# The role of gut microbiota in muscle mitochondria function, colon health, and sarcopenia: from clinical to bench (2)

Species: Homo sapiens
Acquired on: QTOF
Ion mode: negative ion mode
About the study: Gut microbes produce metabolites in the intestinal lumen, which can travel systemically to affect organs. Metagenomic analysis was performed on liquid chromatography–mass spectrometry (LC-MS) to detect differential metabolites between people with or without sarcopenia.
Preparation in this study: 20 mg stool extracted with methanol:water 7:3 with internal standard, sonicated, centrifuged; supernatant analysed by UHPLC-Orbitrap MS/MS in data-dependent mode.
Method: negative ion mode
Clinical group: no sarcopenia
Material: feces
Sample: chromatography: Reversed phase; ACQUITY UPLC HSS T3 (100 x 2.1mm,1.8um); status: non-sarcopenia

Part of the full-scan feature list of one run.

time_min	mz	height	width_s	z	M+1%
12.72	163.888	3.1e2	6	-	-
12.72	200.945	3.0e2	10	-	-
12.73	352.823	1.1e3	20	-	-
12.73	212.901	3.9e2	15	-	-
12.73	374.805	7.3e2	21	-	-
12.73	218.886	4.8e2	20	-	-
12.73	250.846	4.2e2	10	-	-
12.73	488.737	4.1e2	14	-	-
12.73	195.877	3.2e2	5	-	-
12.74	243.844	7.1e2	18	-	-
12.74	514.892	4.0e2	6	-	-
12.74	95.952	3.7e2	7	-	-
12.75	179.882	1.2e3	14	-	-
12.75	259.839	4.2e2	5	-	-
12.75	196.924	4.1e2	18	-	-
12.75	101.925	3.2e2	2	-	-
12.76	178.952	1.3e3	24	-	-
12.76	150.938	7.3e2	28	-	-
12.76	178.963	6.6e2	9	-	-
12.76	248.845	6.0e2	28	-	-
12.76	368.789	5.9e2	16	-	-
12.76	450.789	4.7e2	16	-	-
12.76	384.760	4.7e2	21	-	-
12.76	218.905	4.3e2	14	-	-
12.76	271.835	3.5e2	8	-	-
12.76	294.891	3.4e2	7	-	-
12.77	238.890	7.8e2	12	-	-
12.77	209.902	3.5e2	10	-	-
12.77	80.958	3.4e2	8	-	-
12.77	195.931	3.2e2	5	-	-
12.78	314.874	6.1e2	20	-	-
12.78	152.917	6.1e2	20	-	-
12.78	503.701	4.8e2	18	-	-
12.78	234.871	3.5e2	5	-	-
12.78	180.831	3.5e2	10	-	-
12.78	332.837	3.0e2	10	-	-
12.78	260.873	3.0e2	8	-	-
12.78	249.836	4.1e2	5	-	-
12.78	472.771	3.6e2	7	-	-
12.78	345.807	2.9e2	4	-	-
12.79	346.814	4.2e2	21	-	-
12.80	390.772	3.8e2	24	-	-
12.81	238.888	6.8e2	30	-	-
12.81	167.905	4.4e2	19	-	-
12.81	265.919	3.1e2	8	-	-
12.81	196.810	2.5e2	6	-	-
12.83	367.788	5.8e2	21	-	-
12.83	245.866	3.0e2	7	-	-
12.83	393.892	3.0e2	5	-	-
12.85	270.829	9.2e2	27	-	-
12.85	245.843	3.9e2	17	-	-
12.85	405.827	2.9e2	11	-	-
12.88	287.831	4.8e2	22	-	-
12.89	249.835	4.2e2	5	-	-
12.90	183.877	4.4e2	48	-	-
12.90	345.807	2.6e2	5	-	-
12.92	983.990	3.6e2	40	-	-
12.92	218.903	2.5e2	3	-	-
12.93	329.841	6.2e2	32	-	-
12.94	180.831	3.8e2	31	-	-
12.94	226.824	3.2e2	15	-	-
12.95	157.863	3.0e2	4	-	-
12.96	389.769	6.3e2	30	-	-
12.96	393.892	4.0e2	16	-	-
12.96	363.941	2.4e2	4	-	-
12.97	221.824	3.9e2	11	-	-
12.98	265.918	2.9e2	3	-	-
13.03	955.969	2.3e2	4	-	-
13.05	200.946	3.1e2	8	-	-
13.05	198.808	2.9e2	7	-	-
13.06	172.881	3.1e2	15	-	-
13.07	1036.992	2.4e2	4	-	-
13.09	305.797	4.9e2	40	-	-
13.09	283.262	2.8e2	6	-	-
13.11	157.863	3.5e2	6	-	-
13.12	260.874	2.8e2	5	-	-
13.12	203.858	4.3e2	52	-	-
13.14	223.822	3.8e2	25	-	-
13.14	238.886	3.3e2	4	-	-
13.14	981.016	3.1e2	13	-	-
13.14	166.834	2.5e2	5	-	-
13.15	181.938	3.9e2	18	-	-
13.17	245.866	6.4e2	16	-	-
13.17	226.825	2.8e2	8	-	-
13.17	1036.992	2.4e2	3	-	-
13.19	955.967	3.5e2	6	-	-
13.20	186.884	2.5e2	4	-	-
13.23	248.845	3.1e2	3	-	-
13.23	283.264	2.4e2	3	-	-
13.24	59.015	3.4e2	8	-	-
13.31	245.864	5.6e2	3	-	-
13.32	168.913	3.0e2	6	-	-
13.33	124.891	3.1e2	6	-	-
13.33	172.881	3.0e2	4	-	-
13.33	113.989	2.7e2	3	-	-
13.34	216.879	3.0e2	6	-	-
13.35	245.867	5.2e2	7	-	-
13.35	955.969	2.9e2	5	-	-
13.35	157.864	2.6e2	4	-	-
13.36	393.892	3.4e2	8	-	-
13.37	200.946	3.6e2	19	-	-
13.38	185.875	5.2e2	16	-	-
13.38	181.839	4.6e2	51	-	-
13.38	248.845	2.7e2	4	-	-
13.42	226.824	2.7e2	5	-	-
13.43	194.956	3.4e2	6	-	-
13.43	208.930	2.8e2	10	-	-
13.45	119.037	2.7e2	3	-	-
13.49	146.938	3.4e2	11	-	-
13.49	255.861	3.1e2	4	-	-
13.50	267.937	2.8e2	3	-	-
13.50	157.863	2.7e2	4	-	-
13.51	181.937	3.1e2	5	-	-
13.51	168.914	2.9e2	9	-	-
13.51	393.893	3.4e2	22	-	-
13.51	223.823	2.9e2	4	-	-
13.52	245.865	5.6e2	5	-	-
13.52	283.263	3.7e2	7	-	-
13.53	955.969	2.6e2	3	-	-
13.55	150.938	2.8e2	3	-	-
13.56	59.015	3.7e2	22	-	-
13.56	204.864	3.1e2	3	-	-
13.59	194.956	4.1e2	5	-	-
13.59	180.830	2.9e2	5	-	-
13.60	214.880	4.6e2	48	-	-
13.65	223.822	2.8e2	7	-	-
13.65	173.962	2.7e2	3	-	-
13.67	204.863	3.2e2	4	-	-
13.71	195.907	3.4e2	5	-	-
13.71	181.937	3.4e2	5	-	-
13.72	87.926	2.9e2	2	-	-
13.74	207.967	4.6e2	41	-	-
13.77	185.876	4.1e2	17	-	-
13.78	143.991	3.7e2	4	-	-
13.78	194.956	3.3e2	7	-	-
13.79	168.913	3.1e2	18	-	-
13.79	195.906	3.0e2	2	-	-
13.79	192.935	2.7e2	4	-	-
13.81	228.908	3.1e2	3	-	-
13.86	150.938	3.0e2	4	-	-
13.86	146.938	3.2e2	12	-	-
13.86	173.962	2.5e2	4	-	-
13.87	113.989	3.2e2	5	-	-
13.88	195.906	2.9e2	2	-	-
